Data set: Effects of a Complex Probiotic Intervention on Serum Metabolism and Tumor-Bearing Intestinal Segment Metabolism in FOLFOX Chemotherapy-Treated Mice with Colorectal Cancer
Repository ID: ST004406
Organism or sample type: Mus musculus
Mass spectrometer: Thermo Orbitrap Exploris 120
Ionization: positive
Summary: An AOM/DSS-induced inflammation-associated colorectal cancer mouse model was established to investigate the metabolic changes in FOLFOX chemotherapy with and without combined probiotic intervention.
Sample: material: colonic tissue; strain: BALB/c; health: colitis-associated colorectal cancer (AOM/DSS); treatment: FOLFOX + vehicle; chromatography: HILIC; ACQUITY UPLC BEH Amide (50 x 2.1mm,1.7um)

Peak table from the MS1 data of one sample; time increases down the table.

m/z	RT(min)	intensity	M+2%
562.326	1.76	6.0e5	-
104.992	1.76	4.9e5	-
366.263	1.76	3.9e5	-
286.089	1.76	2.6e5	-
924.560	1.76	2.3e5	-
85.076	1.76	2.0e5	-
330.263	1.76	1.7e5	-
108.055	1.77	2.7e6	-
502.269	1.77	2.3e6	-
83.060	1.77	2.1e6	-
530.324	1.77	1.5e6	-
504.285	1.77	1.3e6	-
199.001	1.77	8.5e5	-
167.048	1.77	7.9e5	-
342.263	1.77	7.0e5	-
158.012	1.77	6.9e5	-
528.308	1.77	6.7e5	-
75.061	1.77	4.1e5	-
673.528	1.77	3.6e5	-
81.045	1.77	3.3e5	-
943.651	1.77	3.3e5	-
1007.644	1.77	3.2e5	-
925.516	1.77	3.1e5	-
661.527	1.77	2.9e5	-
512.309	1.77	2.7e5	-
510.296	1.77	2.7e5	-
559.298	1.77	2.5e5	-
337.237	1.77	2.3e5	-
231.170	1.78	2.1e6	-
902.571	1.78	1.6e6	-
594.449	1.78	1.3e6	-
309.090	1.78	1.3e6	-
929.635	1.78	1.1e6	-
794.371	1.78	9.7e5	-
831.692	1.78	8.6e5	-
909.545	1.78	5.7e5	-
1003.598	1.78	5.5e5	-
543.325	1.78	4.3e5	-
647.513	1.78	3.6e5	-
1019.573	1.78	2.8e5	-
